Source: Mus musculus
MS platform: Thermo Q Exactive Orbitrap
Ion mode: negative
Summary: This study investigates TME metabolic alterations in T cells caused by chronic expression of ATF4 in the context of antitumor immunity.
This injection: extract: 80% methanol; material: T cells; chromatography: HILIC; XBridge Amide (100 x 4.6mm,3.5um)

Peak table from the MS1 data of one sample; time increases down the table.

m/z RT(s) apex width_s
173.0315 733 8.6e4 13
116.0763 733 7.8e4 13
100.0040 733 6.7e4 11
346.0195 736 3.1e5 61
223.1076 736 2.5e5 18
129.9327 736 2.1e5 21
88.9372 736 2.0e5 36
144.0244 736 1.8e5 69
89.0473 736 1.5e5 44
304.9945 736 1.2e5 20
757.0483 736 1.1e5 28
223.0346 738 3.6e5 62
128.0048 738 2.3e5 69
575.9978 738 2.2e5 34
411.9911 738 1.6e5 34
709.9824 738 1.6e5 38
223.0020 738 1.5e5 13
623.9845 738 1.4e5 48
472.0371 738 1.2e5 21
174.0374 738 1.1e5 56
553.9895 738 1.1e5 18
791.9870 738 1.1e5 11
554.0164 738 9.3e4 49
386.8219 738 8.2e4 16
97.0264 738 8.1e4 28
304.9614 738 7.9e4 15
89.0023 740 1.1e5 16
762.9681 740 1.1e5 18
594.9916 740 8.8e4 25
246.9810 741 1.6e5 61
627.9786 741 1.3e5 11
850.5325 743 3.0e5 26
246.0745 743 1.6e5 72
113.0244 743 1.3e5 51
295.0050 743 1.2e5 49
130.1276 743 9.6e4 33
499.0395 745 3.9e5 56
82.0033 745 2.6e5 10
376.0970 745 2.6e5 59
169.0120 745 1.8e5 70
362.0811 745 1.7e5 48
292.0025 745 1.6e5 54
140.9900 745 1.4e5 29
223.0566 745 1.3e5 56
844.9699 745 1.0e5 29
256.2363 745 9.8e4 10
805.0336 745 9.7e4 44
241.2169 745 9.5e4 20
428.0225 746 2.7e5 41
604.5163 746 2.7e5 31
444.0844 746 9.4e4 25
612.0052 746 8.0e4 10
764.0325 748 1.7e5 18
832.9869 748 1.5e5 15
778.9966 748 1.1e5 38
728.0248 748 1.1e5 28
72.0091 748 8.1e4 26
645.5200 749 3.2e5 34
141.0310 749 2.9e5 72
170.0435 749 2.7e5 72
616.4993 749 2.6e5 26
608.9907 749 2.5e5 56
687.0247 749 1.8e5 31
563.5161 749 1.5e5 11
305.1626 749 1.4e5 15
668.9795 749 1.3e5 49
140.9274 749 9.5e4 38
221.0662 749 9.1e4 18
71.0138 749 8.7e4 13
201.0384 749 8.1e4 20
756.5472 751 3.2e5 23
526.9873 751 3.2e5 57
140.6665 751 3.1e5 26
739.5043 751 2.3e5 29
471.0084 751 1.9e5 57
534.4933 751 1.4e5 34
96.7584 751 1.2e5 52
79.4507 751 1.1e5 41
592.0326 751 1.0e5 21
717.0477 753 4.2e5 29
280.0776 753 4.0e5 64
222.6683 753 3.5e5 34
635.0167 753 3.2e5 51
305.5828 753 3.2e5 26
838.5515 753 2.9e5 13
619.0220 753 2.6e5 31
304.4612 753 2.4e5 26
799.0517 753 2.2e5 31
387.8264 753 1.9e5 31
575.4961 753 1.8e5 39
701.0265 753 1.8e5 28
891.0310 753 1.5e5 25
386.2242 753 1.2e5 29
717.0199 753 1.2e5 33
206.0048 753 1.2e5 28
528.9847 753 1.0e5 26
744.0186 753 9.7e4 21
193.0718 753 8.6e4 20
113.0358 753 7.3e4 11
61.3391 753 5.1e4 18
768.5280 754 3.8e5 20
780.0059 754 3.8e5 31
797.5492 754 2.7e5 15
563.0141 754 2.5e5 26
364.9792 754 2.2e5 67
304.4688 754 1.8e5 15
810.0300 754 1.7e5 28
389.0055 754 7.3e4 18
537.0158 756 4.0e5 31
591.0254 756 3.9e5 46
130.0824 756 2.7e5 21
821.5093 756 1.9e5 10
76.2576 756 1.9e5 59
458.0998 756 1.8e5 34
70.3390 756 1.6e5 31
223.0594 756 1.5e5 10
292.0108 756 1.4e5 28
540.1021 756 1.4e5 46
253.0927 756 1.3e5 221
305.0830 756 1.0e5 15
183.0774 756 8.4e4 195
126.9975 756 7.5e4 16
622.1089 756 7.5e4 23
674.0409 758 4.5e5 21
686.5231 758 3.4e5 41
223.0052 758 2.8e5 49
264.0158 758 2.7e5 57
222.9314 758 2.6e5 49
209.9996 758 2.5e5 59
862.0119 758 2.0e5 16
259.1085 758 1.9e5 691
304.8809 758 1.5e5 54
663.0474 758 1.4e5 36
305.1678 758 1.4e5 31
879.5533 758 1.3e5 43
386.8228 758 8.8e4 15
773.0025 758 8.3e4 13
850.0303 759 4.7e5 21
305.0376 759 3.9e5 54
533.9913 759 3.8e5 56
727.5245 759 3.5e5 28
809.5287 759 3.2e5 29
70.3401 759 3.1e5 25
61.2273 759 2.9e5 31
715.5436 759 2.2e5 33
674.5434 759 1.8e5 26
79.4520 759 1.8e5 25
750.9855 759 1.3e5 26
791.9863 759 1.3e5 13
636.0204 759 9.7e4 26
295.0970 759 8.6e4 16
633.5394 759 8.1e4 13
88.5637 759 7.9e4 15
61.3396 759 7.7e4 11
117.2594 759 7.2e4 21
305.0087 761 3.7e5 41
387.0527 761 3.0e5 10
581.0438 761 2.4e5 52
223.1109 761 2.3e5 39
469.0639 761 1.7e5 26
769.0285 761 1.6e5 21
155.0327 761 1.5e5 28
223.0410 761 1.3e5 15
336.0369 761 1.1e5 8
646.0214 761 1.1e5 34
836.9847 761 9.2e4 11
82.0033 763 3.0e5 16
140.6667 763 2.8e5 13
520.4815 763 2.3e5 10
222.6736 763 2.3e5 8
602.4848 763 2.1e5 7
550.9870 763 1.7e5 20
897.5048 763 9.4e4 18
97.0266 763 9.1e4 16
140.9939 764 2.7e5 41
713.9628 764 2.3e5 15
479.4801 764 2.1e5 10
754.9799 764 1.5e5 13
696.9924 764 1.1e5 20
248.9962 764 9.0e4 13
113.0357 764 8.3e4 69
130.0826 766 2.8e5 20
442.9927 766 1.2e5 12
590.9679 766 9.3e4 8
123.0451 767 2.0e5 230
142.9958 767 1.9e5 61
197.0485 767 1.2e5 8
89.0334 767 6.3e4 17
328.9843 769 2.8e5 13
278.9863 769 1.5e5 28
609.9760 769 9.3e4 18
283.0287 769 8.9e4 17
227.0048 769 8.4e4 7
115.0512 769 7.4e4 64
130.1038 769 7.3e4 7
127.0400 769 6.1e4 15
273.0226 769 5.9e4 5
239.0771 769 4.9e4 40
60.0198 769 3.1e4 10
140.9732 771 3.9e5 10
